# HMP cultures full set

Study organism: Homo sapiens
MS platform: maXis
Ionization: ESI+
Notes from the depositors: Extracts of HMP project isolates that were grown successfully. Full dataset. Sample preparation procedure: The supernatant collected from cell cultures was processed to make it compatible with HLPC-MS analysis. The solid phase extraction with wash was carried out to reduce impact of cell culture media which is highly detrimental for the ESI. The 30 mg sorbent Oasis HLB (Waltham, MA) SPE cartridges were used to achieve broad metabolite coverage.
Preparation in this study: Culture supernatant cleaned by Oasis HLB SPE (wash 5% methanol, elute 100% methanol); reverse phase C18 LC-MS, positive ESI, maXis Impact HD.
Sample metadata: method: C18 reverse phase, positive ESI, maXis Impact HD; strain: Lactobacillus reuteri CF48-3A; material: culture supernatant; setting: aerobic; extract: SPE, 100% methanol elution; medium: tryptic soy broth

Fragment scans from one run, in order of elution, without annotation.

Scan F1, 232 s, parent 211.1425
| 84.9583 | 5 |
| 86.0895 | 18 |
| 98.0548 | 4 |
| 114.0871 | 5 |
| 126.0749 | 3 |
| 137.0978 | 4 |
| 138.1212 | 8 |
| 139.1276 | 4 |
| 140.9926 | 6 |
| 154.0732 | 4 |
| 155.1500 | 3 |
| 160.0207 | 4 |
| 172.0942 | 3 |
| 183.1478 | 7 |
| 185.1583 | 5 |
| 194.1508 | 3 |
| 206.0277 | 4 |
| 211.1410 | 100 |

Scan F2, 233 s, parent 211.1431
| 86.0895 | 16 |
| 98.0521 | 12 |
| 108.0402 | 8 |
| 109.0987 | 4 |
| 114.0864 | 7 |
| 125.9914 | 8 |
| 127.0827 | 4 |
| 138.1205 | 6 |
| 149.9347 | 5 |
| 154.0726 | 9 |
| 156.0617 | 4 |
| 163.0796 | 7 |
| 183.9895 | 4 |
| 206.0208 | 7 |
| 211.1414 | 100 |

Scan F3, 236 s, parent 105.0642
| 79.0467 | 18 |
| 95.0444 | 5 |
| 103.0477 | 12 |
| 105.0630 | 100 |

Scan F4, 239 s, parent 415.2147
| 82.9392 | 11 |
| 107.0790 | 11 |
| 119.0809 | 100 |
| 120.0818 | 14 |
| 121.0941 | 13 |
| 135.0673 | 12 |
| 136.0769 | 13 |
| 138.0881 | 15 |
| 151.9387 | 12 |
| 158.9986 | 14 |
| 177.0137 | 11 |
| 197.0133 | 10 |
| 241.8901 | 10 |
| 249.9775 | 11 |
| 255.0940 | 12 |
| 346.0500 | 10 |
| 352.1453 | 10 |
| 413.2128 | 13 |

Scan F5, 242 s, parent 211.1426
| 86.0904 | 9 |
| 98.0537 | 10 |
| 123.9969 | 4 |
| 126.1187 | 4 |
| 138.1244 | 4 |
| 155.1426 | 4 |
| 165.1416 | 4 |
| 169.0903 | 4 |
| 175.1121 | 5 |
| 183.1393 | 10 |
| 211.1397 | 100 |

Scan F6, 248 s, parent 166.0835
| 84.9518 | 17 |
| 85.9539 | 4 |
| 102.9657 | 3 |
| 103.0490 | 9 |
| 120.0759 | 100 |
| 121.0790 | 6 |
| 125.9771 | 10 |
| 131.0063 | 4 |
| 131.0447 | 7 |
| 136.0506 | 3 |
| 139.1145 | 4 |
| 143.9937 | 6 |
| 148.0754 | 4 |
| 152.0497 | 4 |
| 154.0040 | 4 |
| 166.0831 | 13 |

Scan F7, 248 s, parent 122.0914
| 105.0642 | 100 |
| 106.0659 | 16 |
| 122.0930 | 26 |

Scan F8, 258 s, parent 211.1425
| 84.9539 | 6 |
| 86.0914 | 12 |
| 107.9227 | 3 |
| 111.0582 | 3 |
| 114.0898 | 3 |
| 124.0874 | 4 |
| 138.9890 | 3 |
| 149.0056 | 3 |
| 152.9498 | 8 |
| 153.0580 | 6 |
| 154.0744 | 14 |
| 173.0222 | 7 |
| 183.1465 | 7 |
| 184.1490 | 4 |
| 187.0715 | 5 |
| 193.9274 | 5 |
| 196.0706 | 4 |
| 211.1406 | 100 |

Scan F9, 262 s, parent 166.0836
| 84.9519 | 18 |
| 120.0757 | 100 |
| 121.0769 | 13 |
| 139.1229 | 4 |
| 149.0095 | 4 |
| 149.0574 | 5 |
| 150.0021 | 3 |
| 166.0814 | 23 |

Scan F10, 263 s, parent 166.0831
| 84.9527 | 25 |
| 102.9630 | 12 |
| 103.0469 | 11 |
| 104.0528 | 4 |
| 120.0302 | 4 |
| 120.0749 | 100 |
| 121.0628 | 3 |
| 125.9836 | 6 |
| 126.9876 | 4 |
| 138.9871 | 3 |
| 139.1205 | 9 |
| 139.9776 | 5 |
| 143.9906 | 10 |
| 147.0411 | 6 |
| 151.0791 | 4 |
| 155.1259 | 3 |
| 163.0637 | 5 |
| 166.0861 | 12 |

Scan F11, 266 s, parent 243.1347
| 120.0729 | 5 |
| 147.0484 | 4 |
| 156.9830 | 6 |
| 168.9790 | 5 |
| 172.1153 | 6 |
| 193.9851 | 5 |
| 196.9958 | 6 |
| 198.0041 | 7 |
| 215.0240 | 10 |
| 217.1298 | 6 |
| 220.1428 | 6 |
| 243.1349 | 100 |

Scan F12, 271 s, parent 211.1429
| 86.0881 | 10 |
| 98.0485 | 6 |
| 98.0774 | 4 |
| 109.0807 | 4 |
| 138.1172 | 9 |
| 155.0835 | 3 |
| 165.0923 | 5 |
| 170.0840 | 3 |
| 183.1440 | 11 |
| 184.1485 | 2 |
| 188.9620 | 3 |
| 201.0055 | 4 |
| 211.1416 | 100 |

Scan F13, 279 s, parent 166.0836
| 84.9505 | 39 |
| 103.0470 | 12 |
| 105.9528 | 3 |
| 120.0773 | 100 |
| 121.0761 | 9 |
| 123.0829 | 3 |
| 125.1013 | 4 |
| 125.9825 | 18 |
| 131.0465 | 5 |
| 136.9415 | 5 |
| 143.9944 | 11 |
| 150.0588 | 4 |
| 151.0412 | 7 |
| 161.9976 | 4 |
| 163.0582 | 4 |
| 166.0819 | 23 |

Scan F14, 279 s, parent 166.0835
| 74.9236 | 5 |
| 84.9525 | 42 |
| 102.9661 | 4 |
| 120.0760 | 100 |
| 121.0792 | 5 |
| 131.0291 | 5 |
| 139.1116 | 5 |
| 144.0038 | 8 |
| 149.0087 | 18 |
| 149.0605 | 10 |
| 163.0122 | 6 |
| 166.0838 | 49 |

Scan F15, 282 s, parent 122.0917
| 79.0469 | 11 |
| 80.0425 | 5 |
| 105.0640 | 100 |
| 106.0641 | 7 |
| 122.0928 | 21 |

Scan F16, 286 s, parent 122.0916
| 79.0458 | 4 |
| 82.0556 | 4 |
| 105.0630 | 100 |
| 106.0661 | 17 |
| 122.0903 | 30 |

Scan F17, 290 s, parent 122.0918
| 79.0482 | 13 |
| 99.0122 | 6 |
| 105.0633 | 100 |
| 106.0664 | 12 |
| 122.0908 | 25 |

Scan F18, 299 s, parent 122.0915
| 79.0501 | 7 |
| 83.0574 | 6 |
| 103.0463 | 11 |
| 104.0455 | 4 |
| 105.0641 | 100 |
| 106.0731 | 7 |
| 106.9481 | 6 |
| 122.0918 | 32 |

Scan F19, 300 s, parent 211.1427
| 83.0781 | 4 |
| 86.0923 | 7 |
| 98.0553 | 12 |
| 123.0354 | 4 |
| 127.0820 | 5 |
| 138.1312 | 4 |
| 138.1405 | 5 |
| 149.9372 | 5 |
| 151.0733 | 5 |
| 154.0716 | 4 |
| 155.0680 | 5 |
| 167.0254 | 6 |
| 167.1167 | 6 |
| 170.9434 | 5 |
| 175.0144 | 5 |
| 185.1042 | 5 |
| 208.9933 | 6 |
| 211.1414 | 100 |

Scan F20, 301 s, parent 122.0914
| 103.0503 | 13 |
| 105.0643 | 100 |
| 106.0680 | 8 |
| 122.0916 | 28 |

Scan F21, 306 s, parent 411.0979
| 149.0058 | 5 |
| 172.9420 | 6 |
| 189.1618 | 4 |
| 202.9719 | 11 |
| 215.0253 | 6 |
| 217.0952 | 7 |
| 237.1221 | 5 |
| 239.1498 | 4 |
| 243.0017 | 4 |
| 299.0366 | 5 |
| 301.0635 | 11 |
| 304.0571 | 4 |
| 328.3727 | 5 |
| 333.0083 | 5 |
| 333.1345 | 5 |
| 348.9934 | 4 |
| 351.0811 | 5 |
| 411.0943 | 100 |

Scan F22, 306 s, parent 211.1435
| 86.0879 | 10 |
| 88.9457 | 8 |
| 110.0533 | 7 |
| 125.9772 | 6 |
| 131.9206 | 5 |
| 143.9939 | 9 |
| 154.0776 | 9 |
| 155.1534 | 8 |
| 159.0022 | 3 |
| 167.1230 | 6 |
| 183.1513 | 5 |
| 193.1314 | 5 |
| 194.1121 | 9 |
| 196.0778 | 11 |
| 211.1408 | 100 |

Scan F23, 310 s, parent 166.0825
| 84.9522 | 30 |
| 120.0763 | 100 |
| 121.0768 | 10 |
| 122.1144 | 6 |
| 125.9917 | 5 |
| 127.0708 | 10 |
| 139.0790 | 12 |
| 143.0219 | 15 |
| 143.9956 | 8 |
| 144.9479 | 12 |
| 147.0984 | 20 |
| 156.0721 | 9 |
| 166.0863 | 20 |

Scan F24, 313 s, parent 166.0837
| 84.9531 | 14 |
| 93.0540 | 3 |
| 102.9645 | 6 |
| 120.0763 | 100 |
| 121.0804 | 3 |
| 125.9805 | 7 |
| 139.0934 | 4 |
| 143.9851 | 6 |
| 149.0578 | 8 |
| 151.0831 | 3 |
| 153.0497 | 4 |
| 166.0833 | 24 |

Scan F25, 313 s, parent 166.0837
| 84.9540 | 12 |
| 103.0507 | 7 |
| 105.0553 | 4 |
| 120.0756 | 100 |
| 121.0749 | 3 |
| 125.0650 | 3 |
| 131.0440 | 3 |
| 143.9955 | 6 |
| 162.0064 | 4 |
| 166.0840 | 18 |

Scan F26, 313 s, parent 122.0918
| 79.0467 | 5 |
| 80.9777 | 4 |
| 81.0621 | 5 |
| 93.0665 | 4 |
| 103.0459 | 4 |
| 105.0636 | 100 |
| 106.0667 | 13 |
| 122.0893 | 22 |

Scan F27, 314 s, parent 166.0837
| 84.9530 | 13 |
| 102.9629 | 5 |
| 103.0464 | 7 |
| 120.0757 | 100 |
| 121.0742 | 7 |
| 125.9823 | 5 |
| 127.0286 | 3 |
| 131.0461 | 7 |
| 142.0134 | 4 |
| 149.0571 | 12 |
| 162.0047 | 5 |
| 164.0677 | 3 |
| 166.0827 | 30 |

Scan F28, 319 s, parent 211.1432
| 86.0898 | 13 |
| 114.0920 | 4 |
| 127.0794 | 6 |
| 139.1303 | 5 |
| 154.0691 | 6 |
| 155.1496 | 5 |
| 168.0548 | 4 |
| 183.1437 | 6 |
| 185.1539 | 6 |
| 186.9591 | 7 |
| 188.0714 | 7 |
| 211.1411 | 100 |

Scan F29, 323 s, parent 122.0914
| 88.0164 | 5 |
| 105.0638 | 100 |
| 106.0695 | 12 |
| 122.0915 | 37 |

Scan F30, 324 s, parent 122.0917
| 98.9692 | 6 |
| 105.0639 | 100 |
| 106.0694 | 8 |
| 108.0185 | 6 |
| 122.0929 | 21 |

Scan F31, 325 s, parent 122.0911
| 90.9701 | 5 |
| 105.0635 | 100 |
| 106.0685 | 11 |
| 122.0910 | 35 |

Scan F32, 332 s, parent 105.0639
| 79.0445 | 14 |
| 103.0456 | 4 |
| 105.0655 | 100 |

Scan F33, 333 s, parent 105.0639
| 79.0453 | 7 |
| 84.0063 | 6 |
| 103.0521 | 5 |
| 105.0638 | 100 |

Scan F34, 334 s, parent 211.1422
| 86.0898 | 43 |
| 95.0809 | 6 |
| 114.0786 | 6 |
| 115.0803 | 8 |
| 117.9495 | 4 |
| 126.0738 | 7 |
| 138.1219 | 15 |
| 154.0631 | 5 |
| 155.0443 | 6 |
| 168.0747 | 6 |
| 183.1421 | 11 |
| 207.1320 | 7 |
| 208.0951 | 6 |
| 211.1403 | 100 |

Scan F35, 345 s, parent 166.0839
| 84.9487 | 6 |
| 93.0139 | 8 |
| 98.9694 | 5 |
| 102.9660 | 7 |
| 103.0350 | 7 |
| 120.0753 | 100 |
| 121.0776 | 15 |
| 130.9969 | 6 |
| 136.9538 | 6 |
| 139.1180 | 9 |
| 143.9972 | 5 |
| 149.0552 | 12 |
| 150.0614 | 5 |
| 161.9973 | 10 |
| 166.0857 | 17 |

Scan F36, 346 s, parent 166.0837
| 80.9472 | 5 |
| 84.9513 | 29 |
| 100.9888 | 8 |
| 103.0491 | 6 |
| 107.0424 | 13 |
| 115.9679 | 8 |
| 120.0752 | 100 |
| 121.0729 | 13 |
| 122.0655 | 6 |
| 125.9795 | 11 |
| 139.0700 | 6 |
| 139.1243 | 10 |
| 143.9925 | 5 |
| 147.0790 | 4 |
| 149.0528 | 6 |
| 161.0586 | 8 |
| 162.0081 | 6 |

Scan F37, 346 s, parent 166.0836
| 82.9395 | 9 |
| 84.9541 | 24 |
| 102.9659 | 8 |
| 118.9943 | 5 |
| 120.0403 | 7 |
| 120.0746 | 100 |
| 121.0744 | 7 |
| 121.8498 | 4 |
| 124.0849 | 4 |
| 132.0463 | 10 |
| 143.9945 | 9 |
| 147.0862 | 9 |
| 161.0642 | 9 |
| 166.0827 | 50 |

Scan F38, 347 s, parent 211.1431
| 86.0894 | 24 |
| 98.0543 | 10 |
| 114.0888 | 5 |
| 115.9712 | 6 |
| 121.0297 | 6 |
| 122.9257 | 11 |
| 138.1223 | 12 |
| 149.0107 | 8 |
| 154.0681 | 6 |
| 155.1504 | 7 |
| 165.1602 | 6 |
| 169.0664 | 7 |
| 178.0688 | 6 |
| 182.0312 | 6 |
| 183.1479 | 7 |
| 192.0979 | 7 |
| 211.1410 | 100 |

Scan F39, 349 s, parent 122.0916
| 103.0502 | 8 |
| 105.0649 | 100 |
| 105.1160 | 5 |
| 106.0636 | 13 |
| 122.0928 | 66 |

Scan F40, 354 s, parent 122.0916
| 78.0357 | 6 |
| 79.0467 | 5 |
| 103.0488 | 10 |
| 104.0522 | 3 |
| 105.0632 | 100 |
| 106.0469 | 4 |
| 106.0648 | 15 |
| 119.0130 | 7 |
| 122.0930 | 42 |

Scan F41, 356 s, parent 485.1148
| 129.0646 | 3 |
| 149.0033 | 3 |
| 181.0996 | 2 |
| 194.9615 | 3 |
| 205.1144 | 4 |
| 213.0166 | 4 |
| 228.9317 | 2 |
| 274.9195 | 3 |
| 280.8358 | 3 |
| 291.8239 | 3 |
| 319.0850 | 3 |
| 352.9436 | 4 |
| 444.2190 | 5 |
| 457.1279 | 3 |
| 459.1095 | 4 |
| 466.1768 | 3 |
| 483.2978 | 3 |
| 485.1144 | 100 |

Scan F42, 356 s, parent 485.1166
| 110.9703 | 1 |
| 201.0070 | 1 |
| 223.0646 | 2 |
| 226.0556 | 2 |
| 286.0046 | 1 |
| 295.0739 | 1 |
| 300.0628 | 1 |
| 302.0581 | 1 |
| 322.8754 | 1 |
| 341.2471 | 2 |
| 351.0875 | 1 |
| 358.0811 | 2 |
| 381.0812 | 1 |
| 393.2388 | 1 |
| 400.8933 | 2 |
| 446.8900 | 1 |
| 447.2248 | 1 |
| 485.1159 | 100 |

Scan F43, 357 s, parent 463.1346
| 167.0534 | 15 |
| 190.9978 | 19 |
| 207.0273 | 12 |
| 209.0059 | 10 |
| 223.0637 | 84 |
| 224.0607 | 12 |
| 225.0392 | 62 |
| 226.0498 | 23 |
| 267.0012 | 11 |
| 281.0523 | 18 |
| 283.0333 | 10 |
| 285.0146 | 24 |
| 297.0665 | 13 |
| 297.0836 | 13 |
| 299.0640 | 100 |
| 355.0703 | 38 |
| 357.0662 | 10 |
| 371.0998 | 13 |

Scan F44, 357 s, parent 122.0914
| 88.0153 | 4 |
| 105.0627 | 100 |
| 106.0688 | 14 |
| 122.0931 | 24 |

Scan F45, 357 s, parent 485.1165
| 200.9417 | 2 |
| 223.0683 | 2 |
| 225.0679 | 1 |
| 261.0402 | 2 |
| 272.9666 | 3 |
| 289.1091 | 1 |
| 301.0575 | 2 |
| 324.8881 | 4 |
| 337.2447 | 1 |
| 361.0677 | 1 |
| 364.9271 | 2 |
| 368.9647 | 2 |
| 369.0303 | 2 |
| 386.9019 | 1 |
| 390.0006 | 2 |
| 405.4314 | 2 |
| 425.2101 | 2 |
| 485.1163 | 100 |

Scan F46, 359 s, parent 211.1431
| 85.0928 | 8 |
| 86.0885 | 35 |
| 98.0566 | 14 |
| 111.9859 | 9 |
| 112.9846 | 8 |
| 116.0122 | 11 |
| 129.0210 | 5 |
| 138.1194 | 7 |
| 156.9485 | 7 |
| 211.1459 | 100 |

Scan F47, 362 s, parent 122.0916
| 105.0638 | 100 |
| 106.0663 | 13 |
| 122.0918 | 26 |

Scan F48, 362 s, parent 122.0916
| 79.0457 | 7 |
| 98.9978 | 9 |
| 103.0495 | 6 |
| 105.0631 | 100 |
| 106.0720 | 17 |
| 110.0113 | 4 |
| 116.9673 | 6 |
| 122.0884 | 13 |

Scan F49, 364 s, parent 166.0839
| 103.0504 | 10 |
| 107.0389 | 4 |
| 120.0755 | 100 |
| 121.0380 | 7 |
| 121.0661 | 4 |
| 121.0809 | 7 |
| 137.0355 | 4 |
| 156.9958 | 4 |
| 166.0835 | 15 |

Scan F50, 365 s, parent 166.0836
| 84.9544 | 6 |
| 120.0755 | 100 |
| 121.0783 | 6 |
| 124.0097 | 3 |
| 124.0753 | 5 |
| 147.9486 | 6 |
| 149.0555 | 6 |
| 158.9523 | 7 |
| 166.0821 | 37 |

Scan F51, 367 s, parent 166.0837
| 84.9516 | 16 |
| 107.0446 | 5 |
| 120.0760 | 100 |
| 120.1160 | 4 |
| 125.9817 | 8 |
| 131.0436 | 5 |
| 143.9920 | 8 |
| 149.0584 | 4 |
| 166.0871 | 17 |

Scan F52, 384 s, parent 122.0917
| 79.0513 | 7 |
| 88.9936 | 5 |
| 100.0065 | 4 |
| 103.9391 | 4 |
| 105.0637 | 100 |
| 106.0601 | 5 |
| 106.0733 | 9 |
| 107.1377 | 4 |
| 122.0927 | 32 |

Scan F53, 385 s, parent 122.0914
| 89.9945 | 6 |
| 105.0420 | 5 |
| 105.0635 | 100 |
| 106.0680 | 13 |
| 110.0140 | 6 |
| 122.0927 | 71 |

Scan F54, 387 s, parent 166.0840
| 91.0475 | 10 |
| 103.0481 | 5 |
| 120.0754 | 100 |
| 121.0799 | 8 |
| 122.0864 | 6 |
| 125.0611 | 3 |
| 125.9571 | 6 |
| 143.9969 | 4 |
| 147.1768 | 3 |
| 149.0536 | 9 |
| 150.0602 | 4 |
| 166.0877 | 27 |

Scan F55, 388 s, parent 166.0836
| 79.0432 | 7 |
| 84.9508 | 11 |
| 85.0712 | 5 |
| 103.0461 | 6 |
| 120.0755 | 100 |
| 121.0796 | 16 |
| 125.0766 | 3 |
| 149.0546 | 3 |
| 166.0829 | 27 |

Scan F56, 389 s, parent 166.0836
| 91.0468 | 4 |
| 103.0479 | 7 |
| 120.0768 | 100 |
| 121.0770 | 5 |
| 124.0815 | 11 |
| 131.0426 | 4 |
| 149.0536 | 7 |
| 152.0786 | 4 |
| 161.9814 | 3 |
| 161.9994 | 3 |
| 166.0857 | 22 |

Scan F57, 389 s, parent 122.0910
| 105.0637 | 100 |
| 106.0637 | 7 |
| 107.0073 | 7 |
| 122.0931 | 28 |

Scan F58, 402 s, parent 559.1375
| 80.9376 | 2 |
| 91.0501 | 3 |
| 148.0891 | 3 |
| 223.0609 | 5 |
| 226.0685 | 3 |
| 231.0062 | 4 |
| 286.9999 | 2 |
| 304.0339 | 3 |
| 320.0675 | 3 |
| 355.0741 | 4 |
| 356.0863 | 3 |
| 357.0655 | 2 |
| 361.0570 | 3 |
| 368.2268 | 3 |
| 371.1184 | 3 |
| 373.1057 | 3 |
| 429.2604 | 3 |
| 559.1367 | 100 |

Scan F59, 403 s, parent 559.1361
| 153.0619 | 1 |
| 209.1503 | 1 |
| 223.0555 | 2 |
| 225.0579 | 4 |
| 226.0573 | 2 |
| 227.0398 | 3 |
| 229.0200 | 1 |
| 270.9833 | 1 |
| 280.8460 | 1 |
| 301.0622 | 2 |
| 302.0699 | 1 |
| 355.0811 | 2 |
| 357.0653 | 5 |
| 371.0951 | 2 |
| 372.1072 | 2 |
| 373.1043 | 1 |
| 431.0887 | 2 |
| 559.1370 | 100 |

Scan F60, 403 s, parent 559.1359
| 110.9699 | 3 |
| 122.9900 | 3 |
| 149.0411 | 2 |
| 197.0077 | 3 |
| 228.0486 | 2 |
| 229.0157 | 3 |
| 284.9797 | 2 |
| 319.9913 | 3 |
| 347.1069 | 3 |
| 355.0744 | 6 |
| 356.0639 | 3 |
| 357.0704 | 7 |
| 358.0636 | 5 |
| 360.2024 | 3 |
| 371.0990 | 5 |
| 373.1047 | 7 |
| 404.7379 | 2 |
| 559.1293 | 100 |

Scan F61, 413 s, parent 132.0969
| 86.0889 | 100 |
| 102.9380 | 11 |
| 107.0097 | 24 |
| 114.0628 | 9 |
| 115.9593 | 10 |
| 120.0219 | 12 |
| 132.0932 | 14 |

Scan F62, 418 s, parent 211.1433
| 86.0865 | 13 |
| 106.0243 | 7 |
| 114.0858 | 12 |
| 119.0516 | 6 |
| 127.0947 | 8 |
| 155.0753 | 8 |
| 183.1464 | 10 |
| 185.1628 | 6 |
| 211.1459 | 100 |

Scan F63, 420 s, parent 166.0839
| 84.9544 | 16 |
| 120.0761 | 100 |
| 120.8735 | 7 |
| 121.1471 | 9 |
| 126.0609 | 9 |
| 143.9741 | 10 |
| 149.0513 | 5 |
| 166.0827 | 34 |

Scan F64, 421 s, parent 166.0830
| 103.0470 | 8 |
| 112.9822 | 9 |
| 119.0607 | 13 |
| 120.0417 | 7 |
| 120.0747 | 100 |
| 124.0777 | 8 |
| 125.9805 | 9 |
| 139.1178 | 13 |
| 162.0076 | 5 |

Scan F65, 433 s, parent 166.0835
| 103.0470 | 13 |
| 108.0439 | 3 |
| 120.0380 | 3 |
| 120.0759 | 100 |
| 121.0794 | 6 |
| 139.1195 | 5 |
| 166.0845 | 40 |

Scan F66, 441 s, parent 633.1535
| 154.0793 | 3 |
| 225.0400 | 4 |
| 225.0603 | 3 |
| 226.0389 | 3 |
| 229.0008 | 4 |
| 230.1614 | 3 |
| 268.8622 | 3 |
| 299.0565 | 4 |
| 300.0939 | 3 |
| 356.0923 | 5 |
| 357.0703 | 6 |
| 373.1064 | 5 |
| 431.1016 | 6 |
| 439.8425 | 3 |
| 445.2434 | 4 |
| 446.1151 | 3 |
| 451.1103 | 3 |
| 633.1521 | 100 |

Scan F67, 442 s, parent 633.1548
| 223.0618 | 4 |
| 224.0680 | 2 |
| 267.1238 | 1 |
| 284.8149 | 1 |
| 285.0035 | 2 |
| 289.8130 | 1 |
| 294.9896 | 1 |
| 299.0693 | 2 |
| 356.0711 | 3 |
| 357.0750 | 3 |
| 358.0671 | 1 |
| 371.1074 | 3 |
| 373.1087 | 2 |
| 374.0704 | 1 |
| 374.0918 | 1 |
| 430.0937 | 1 |
| 431.0861 | 2 |
| 633.1564 | 100 |

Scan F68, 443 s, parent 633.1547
| 91.0541 | 3 |
| 97.0943 | 2 |
| 184.8870 | 2 |
| 207.0326 | 3 |
| 223.0631 | 2 |
| 225.0457 | 2 |
| 227.0426 | 3 |
| 299.1390 | 2 |
| 301.0680 | 2 |
| 358.0708 | 2 |
| 371.0971 | 3 |
| 373.0976 | 5 |
| 374.0952 | 3 |
| 397.2737 | 2 |
| 431.0907 | 3 |
| 587.1583 | 2 |
| 630.4614 | 2 |
| 633.1553 | 100 |

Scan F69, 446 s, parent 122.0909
| 103.0484 | 6 |
| 105.0156 | 6 |
| 105.0629 | 100 |
| 106.0711 | 15 |
| 108.0011 | 6 |
| 122.0897 | 13 |

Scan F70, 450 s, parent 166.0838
| 80.9441 | 3 |
| 91.0499 | 4 |
| 103.0472 | 16 |
| 107.0375 | 11 |
| 108.0458 | 3 |
| 120.0761 | 100 |
| 121.0812 | 19 |
| 124.0847 | 13 |
| 131.0376 | 3 |
| 166.0857 | 40 |

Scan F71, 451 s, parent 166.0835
| 91.0510 | 5 |
| 103.0483 | 12 |
| 107.0436 | 8 |
| 120.0556 | 7 |
| 120.0761 | 100 |
| 121.0779 | 11 |
| 122.0860 | 7 |
| 125.9566 | 4 |
| 148.0734 | 4 |
| 149.0592 | 8 |
| 166.0846 | 10 |

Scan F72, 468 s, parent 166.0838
| 79.0471 | 6 |
| 93.0588 | 4 |
| 115.9581 | 4 |
| 120.0751 | 100 |
| 124.0833 | 10 |
| 125.0870 | 7 |
| 131.0448 | 15 |
| 136.9502 | 3 |
| 148.0813 | 6 |
| 149.0575 | 8 |
| 150.0529 | 6 |
| 166.0842 | 26 |

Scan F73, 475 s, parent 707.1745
| 134.9986 | 2 |
| 171.0713 | 2 |
| 181.0010 | 2 |
| 223.0597 | 3 |
| 225.0373 | 2 |
| 267.0044 | 3 |
| 287.0095 | 2 |
| 299.0638 | 3 |
| 300.0620 | 6 |
| 301.0504 | 2 |
| 355.0631 | 2 |
| 357.0716 | 2 |
| 372.1114 | 3 |
| 373.0967 | 6 |
| 375.0950 | 2 |
| 429.0867 | 3 |
| 705.4753 | 2 |
| 707.1744 | 100 |

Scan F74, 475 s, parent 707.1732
| 223.0645 | 4 |
| 224.0673 | 2 |
| 225.0467 | 3 |
| 270.9729 | 2 |
| 287.0165 | 3 |
| 297.0834 | 3 |
| 300.0624 | 3 |
| 355.0659 | 2 |
| 357.0722 | 3 |
| 359.0352 | 2 |
| 371.1036 | 3 |
| 372.1014 | 4 |
| 373.0977 | 5 |
| 374.0892 | 2 |
| 430.1002 | 2 |
| 431.0894 | 2 |
| 447.1222 | 3 |
| 707.1730 | 100 |
